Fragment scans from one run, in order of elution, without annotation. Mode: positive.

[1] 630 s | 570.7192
mass|rel_int
117.0922|22
351.7251|23
389.2590|29
438.2927|21
447.2548|20
447.3000|34
505.3296|37
563.3812|66
570.7180|1000

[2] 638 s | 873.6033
mass|rel_int
117.0910|25
157.1242|19
175.1341|24
186.1212|18
233.1762|16
389.2548|28
447.2931|37
505.3336|34
563.3713|35
575.5040|26
599.5027|19
621.4175|34
679.4645|37
680.4676|18
737.5038|39
738.5209|16
795.5519|22
873.6051|1000

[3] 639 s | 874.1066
mass|rel_int
117.0903|21
157.1227|12
175.1325|15
215.1462|19
389.2549|27
447.2953|29
505.3358|26
506.3401|13
563.3774|43
575.5088|23
621.4216|35
679.4637|28
680.4642|14
737.5029|28
795.5483|24
853.5842|18
872.5885|19
874.1058|1000

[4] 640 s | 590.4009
mass|rel_int
117.0917|21
121.1008|16
175.1279|18
261.2267|16
310.3111|17
313.2003|23
313.2729|18
331.2063|25
351.2303|14
371.2438|19
389.2525|41
409.2700|18
438.2875|14
438.7897|19
447.2938|26
505.3348|35
563.3884|21
590.4009|1000

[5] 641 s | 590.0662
mass|rel_int
175.1508|20
261.2216|16
313.2071|20
313.2741|44
331.2120|20
335.2627|29
380.2455|16
389.2521|37
438.7872|20
447.3075|34
448.2978|16
505.3374|58
506.3384|20
563.3803|51
587.5488|20
590.0675|1000

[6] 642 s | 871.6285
mass|rel_int
117.0910|821
157.1040|367
157.1225|411
175.1335|485
186.1237|513
233.1749|397
389.2512|758
447.2937|889
505.3353|750
506.3383|318
563.3792|1000
621.4177|968
622.4269|341
679.4636|970
680.4646|322
737.5066|945
795.5524|428
853.5900|506

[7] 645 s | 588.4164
mass|rel_int
313.2827|701
351.2278|678
389.2446|661
438.7931|483
447.2925|707
467.3121|632
496.3318|615
496.8334|546
505.3341|529
558.0185|1000
563.3760|569

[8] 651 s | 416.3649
mass|rel_int
122.0715|33
123.0803|32
135.0827|31
137.0593|21
150.0686|165
151.0755|1000
152.0809|184
153.0820|31
163.0769|19
163.1104|16
164.0824|22
176.0855|16
177.0914|78
191.1070|183
192.1110|21
205.1227|17
416.3658|262

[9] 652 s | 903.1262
mass|rel_int
117.0904|29
157.1028|13
175.1341|24
186.1238|20
215.1482|14
389.2509|25
447.2944|39
505.3373|28
563.3769|40
621.4218|29
622.4216|16
679.4612|32
680.4662|23
737.5051|35
795.5464|30
853.5898|17
901.6215|22
903.1265|1000

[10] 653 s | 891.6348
mass|rel_int
117.0914|1000
157.1060|365
157.1216|599
175.1336|797
186.1243|544
233.1753|471
313.1993|310
331.2117|405
389.2523|834
447.2941|858
505.3346|924
563.3780|954
621.4196|970
679.4613|903
680.4633|357
737.5007|751
795.5438|675
853.5868|477

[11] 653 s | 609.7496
mass|rel_int
117.0907|20
151.1105|18
186.1247|27
277.2204|25
306.2819|15
313.1990|28
313.2771|23
389.2545|37
409.2730|16
409.7729|17
438.2730|15
447.2902|35
467.3054|16
467.8125|23
505.3379|34
563.3765|31
589.4845|20
609.7477|1000

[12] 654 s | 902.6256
mass|rel_int
117.0910|23
157.1045|18
157.1230|22
175.1329|21
186.1255|19
233.1756|14
389.2528|26
447.2943|37
505.3377|36
563.3775|39
621.4198|43
622.4219|16
679.4613|46
680.4664|18
737.5022|34
795.5432|25
853.5941|18
902.6254|1000

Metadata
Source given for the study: food metagenome
Instrument: maXis
Sample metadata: material: Grain_mixtures_zoo_foods_soy_base; food description: High Cu herbivore pellet; method: C18 RP-UHPLC, positive mode LC-MS/MS, Bruker maXis Impact; extract: ethanol
Project: GFOP - Food - Plate22 grain complex
Repository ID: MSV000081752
